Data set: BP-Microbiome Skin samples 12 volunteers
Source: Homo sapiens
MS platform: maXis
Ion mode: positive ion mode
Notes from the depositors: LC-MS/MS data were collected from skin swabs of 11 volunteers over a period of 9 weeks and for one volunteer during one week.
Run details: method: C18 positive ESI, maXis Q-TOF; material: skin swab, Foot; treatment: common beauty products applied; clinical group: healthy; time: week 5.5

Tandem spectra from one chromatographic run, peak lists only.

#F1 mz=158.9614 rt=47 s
strong (>30%): 97.9692 131.9687 141.0884 141.9642 148.9745

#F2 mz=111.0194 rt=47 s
strong (>30%): 78.9332 88.0205 96.0087 99.0140

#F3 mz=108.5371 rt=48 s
strong (>30%): 90.9465 98.5106

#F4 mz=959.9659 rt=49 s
strong (>30%): 117.9843 514.9119 565.9878 618.7565 686.0687 870.9386 883.8223 959.9651
medium (5-30%): 310.1302 420.7789 570.0956 644.9291 677.9647 714.8412 773.7775 785.7457 825.8592 867.2114 869.8301 957.9852
weak (<5%): 484.9262 826.7278

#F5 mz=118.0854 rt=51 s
strong (>30%): 118.0860
medium (5-30%): 98.9547

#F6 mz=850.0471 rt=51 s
strong (>30%): 267.9849 337.1029 345.0107 451.8971 542.0832 759.9872 808.0105 808.9892
medium (5-30%): 286.0042 319.9461 333.8260 411.9523 451.9482 498.9292 515.9724 558.8924 652.8388 675.9991 699.9628 727.3324 787.8143 787.9761

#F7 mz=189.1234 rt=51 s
strong (>30%): 85.0470 86.0952 115.0765 120.0816 130.0483 132.1058 143.1033 143.1161 143.9964 149.9540 162.0031 171.1178 173.0842

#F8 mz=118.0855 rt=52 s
strong (>30%): 118.0856
medium (5-30%): 90.9465

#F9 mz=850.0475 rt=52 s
strong (>30%): 374.7902 454.9492 471.9686 557.8730 566.8157 584.9240 607.8616 649.7745 706.5895 722.7557 807.7695 808.0014 809.0130 809.4145 831.8514 850.0425
medium (5-30%): 304.9151 474.9142 554.0716 603.4146 616.6615 694.0061

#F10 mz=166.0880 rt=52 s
strong (>30%): 120.0783 124.0968 131.0705 137.9848 153.9754
medium (5-30%): 121.0814 138.9838 149.0789
weak (<5%): 132.0624

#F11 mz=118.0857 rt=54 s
strong (>30%): 118.0854
medium (5-30%): 116.9694

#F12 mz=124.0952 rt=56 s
strong (>30%): 108.5356
medium (5-30%): 90.9199 91.2177

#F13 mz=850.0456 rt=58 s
strong (>30%): 248.9275 270.1466 428.9573 645.8124 668.9877 807.9830 808.1395 809.0088
medium (5-30%): 299.9333 431.1422 521.9589 543.9636 553.1217 579.1923 620.7058 661.2206 700.0991 772.5276 775.0936 790.0193 807.0854 832.0400

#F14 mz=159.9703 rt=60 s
strong (>30%): 90.9464 113.0616 135.9722 141.9604 143.0772 159.9673
medium (5-30%): 97.9743

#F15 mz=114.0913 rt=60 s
strong (>30%): 94.0398 114.0927

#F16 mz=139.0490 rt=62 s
strong (>30%): 98.9566 102.9674 115.9717 116.9672 120.9809 121.0419 139.0477
medium (5-30%): 84.9589 118.0382

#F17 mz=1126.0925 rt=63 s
strong (>30%): 129.0504 188.0721 205.0956 206.1022 923.0067 923.0645
medium (5-30%): 207.1052 234.9130 413.2523 469.0146 643.0671 677.9953 813.5366 836.3118 848.8103 922.0173 938.7249 944.9783 962.7957 979.9329 1071.9119 1106.8431

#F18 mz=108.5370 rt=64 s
strong (>30%): 98.5113
medium (5-30%): 87.0032 89.5057 96.0106 97.5104 98.6654 98.8202 100.4553 102.1440
weak (<5%): 99.5706

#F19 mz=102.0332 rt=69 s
strong (>30%): 84.9571 88.0204 97.0290

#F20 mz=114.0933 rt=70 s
strong (>30%): 74.9455 114.0913
medium (5-30%): 97.0281

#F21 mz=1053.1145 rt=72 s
strong (>30%): 114.1028 129.0533 130.0551 132.1100 133.0947 205.0961 551.2908 734.0115 771.9535 790.0364 796.9354 835.3178 924.0012 944.0195 945.0215 1024.9774 1027.0087
medium (5-30%): 699.1424 899.7078 1003.9376 1019.0988 1045.9012

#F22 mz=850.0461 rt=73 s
strong (>30%): 154.9982 175.9835 227.0849 236.9589 312.7824 340.9497 431.9600 475.0526 585.0872 592.0609 632.8494 675.9730 677.9902 747.8802 807.9877 808.0046 808.9903 809.0692 810.0250 850.0466
medium (5-30%): 249.0624 676.0143

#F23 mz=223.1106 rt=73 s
strong (>30%): 120.0772 159.9663 177.0955 196.9258 200.9775 204.9338

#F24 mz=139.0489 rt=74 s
strong (>30%): 84.9631 98.9586 102.9684 111.0770 116.0852 116.9651 121.0244 121.0397 121.0835 139.0473

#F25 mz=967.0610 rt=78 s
strong (>30%): 370.9667 414.9272 545.0400 637.8001 682.0494 731.5792 790.0421 845.1080 895.9670 922.0009 922.9857 923.0084 923.0225 926.2566 928.3450 950.5356
medium (5-30%): 117.9864 677.9645 710.9927 789.9973 945.5349 956.2380

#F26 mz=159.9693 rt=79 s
strong (>30%): 84.9608 95.0856 97.0634 97.9664 113.9618 123.0779 141.9547 152.0548
medium (5-30%): 143.0773

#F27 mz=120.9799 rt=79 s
strong (>30%): 84.9608 97.0281 99.1031 102.0316
medium (5-30%): 93.0113 94.0726

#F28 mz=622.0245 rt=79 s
strong (>30%): 232.0668 622.0272
medium (5-30%): 170.9670 243.0443 254.9257 287.9472 290.9234 329.9509 330.0159 346.9889 361.1087 392.8403 395.1367 416.2159 472.9407 475.9804 483.0674 533.7471 539.9838 540.0854 583.8618 587.0171

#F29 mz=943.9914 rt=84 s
strong (>30%): 943.9906
medium (5-30%): 183.1032 227.0758 249.0608 298.8634 311.1180 369.1156 420.8070 500.1595 502.6879 510.2531 520.0621 567.8190 602.9062 618.0835 726.9779 752.0063 755.7726 780.9488 826.9899 868.9677 921.9774

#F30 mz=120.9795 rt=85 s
strong (>30%): 84.9571 88.0204 92.0417 97.0065 111.0414

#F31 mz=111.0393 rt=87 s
strong (>30%): 79.0170 87.0050 91.0469 96.0066 97.0261 102.1218

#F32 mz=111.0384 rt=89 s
strong (>30%): 75.0454 90.8650 91.1191

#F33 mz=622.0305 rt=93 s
strong (>30%): 136.0720 213.0087 227.9245 245.9351 249.9260 259.2831 264.9377 290.9301 324.0876 335.2476 347.1185 359.9725 378.7800 383.2346 395.9631 473.2001 477.9932 496.9639 508.9744 546.1219 579.4700
medium (5-30%): 361.0520

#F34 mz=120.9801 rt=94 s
strong (>30%): 79.0180 88.0216 91.0299 103.0522 111.0364
medium (5-30%): 80.9487 109.0458

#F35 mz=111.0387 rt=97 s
strong (>30%): 88.0260 96.0144 97.0281 99.0117
medium (5-30%): 106.0339

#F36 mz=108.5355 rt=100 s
strong (>30%): 98.5113
medium (5-30%): 90.9483 99.1129

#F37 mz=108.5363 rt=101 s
strong (>30%): 80.0498 82.9969
medium (5-30%): 96.8754

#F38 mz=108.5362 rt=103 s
strong (>30%): 98.5113
medium (5-30%): 87.0051 97.5108 98.5990
weak (<5%): 96.0106

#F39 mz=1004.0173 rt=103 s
strong (>30%): 291.1573 462.9297 606.7297 609.6025 633.8701 882.3745 896.9549 928.2964 943.9733 945.0090 958.5690 968.6214
medium (5-30%): 413.0544 656.5823 746.7607 848.2314 920.4271 944.9663 945.9993

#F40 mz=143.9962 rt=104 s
strong (>30%): 99.5302
weak (<5%): 103.0763

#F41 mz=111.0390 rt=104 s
strong (>30%): 97.0267 98.5127 99.0140 99.5312

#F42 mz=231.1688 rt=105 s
strong (>30%): 132.0989 142.0187 188.1245 188.9652 203.0202 213.0086 231.1689

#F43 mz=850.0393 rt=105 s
strong (>30%): 543.9683 807.9948 808.9956
medium (5-30%): 296.0658 335.9722 338.7106 339.9410 359.9423 390.9001 411.9319 445.9790 471.9726 476.8698 485.5346 523.9411 625.0272 655.9711 676.0195 687.0997 695.9868 751.0312 847.9302

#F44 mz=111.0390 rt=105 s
strong (>30%): 79.0162 99.0162 99.5131 99.5310 108.5357
medium (5-30%): 86.7623 98.5891 99.7373

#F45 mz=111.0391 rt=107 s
strong (>30%): 87.0050 89.9369 97.0301 99.0120 100.0087 100.0334 108.0164
medium (5-30%): 96.0086 99.8664

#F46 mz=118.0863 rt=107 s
strong (>30%): 118.0863
medium (5-30%): 101.0280

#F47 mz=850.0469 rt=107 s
strong (>30%): 807.9897
medium (5-30%): 176.9897 248.9181 339.9337 340.9240 359.9460 383.1605 494.7460 515.9721 620.9288 644.6511 655.9609 675.9988 677.1260 714.1552 727.0103 768.8798 808.0695 837.7957 847.9532 847.9704 850.0367

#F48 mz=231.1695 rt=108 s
strong (>30%): 231.1704
medium (5-30%): 125.0952 132.0988 185.1641 208.9717 213.1420 216.0045

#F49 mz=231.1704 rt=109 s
strong (>30%): 231.1709
medium (5-30%): 95.0604 132.1057 168.1428 178.1606 185.0262 193.1279 198.1019 212.1361 212.7533

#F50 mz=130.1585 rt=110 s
strong (>30%): 113.9660 130.1579
medium (5-30%): 99.0179 111.9651

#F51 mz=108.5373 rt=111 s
strong (>30%): 87.0050 89.9595 98.0136

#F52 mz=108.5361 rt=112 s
strong (>30%): 97.5163 98.5129
medium (5-30%): 86.0102 89.5056 90.9445 99.0100 100.2581 100.5868

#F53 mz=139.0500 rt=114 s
strong (>30%): 94.0301 96.0748 98.9586 102.9713 116.9629 121.0399

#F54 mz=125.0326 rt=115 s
strong (>30%): 107.0682 107.9524

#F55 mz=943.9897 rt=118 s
strong (>30%): 943.9886
medium (5-30%): 227.0848 254.0947 267.1652 273.1380 307.0708 482.1238 493.8840 521.2551 551.1177 612.7279 651.0770 746.9995 798.2150 803.7004 814.7900 827.3217 855.1813 860.1124 875.7258 938.7979 941.8885

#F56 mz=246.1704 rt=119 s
strong (>30%): 246.1727
medium (5-30%): 85.0294 86.0970 146.0578 147.1216 152.1185 185.0803 187.0929 187.1496 197.0122 210.1085 226.9949 229.0663

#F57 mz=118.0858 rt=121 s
strong (>30%): 99.9439 118.0887

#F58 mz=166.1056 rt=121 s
strong (>30%): 84.9571 124.9553 126.0219 131.0727 149.0845 161.1237 166.1075
medium (5-30%): 130.0392

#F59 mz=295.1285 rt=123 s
strong (>30%): 93.0668 118.0685 119.0468 120.0800 131.0477 136.0719 166.0877 169.0825 181.1341 182.0074 186.0851 215.0590 225.1120 232.0992 233.8995 237.2190 250.0453 276.1723

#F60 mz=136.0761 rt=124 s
strong (>30%): 75.0264 119.0620 136.0789
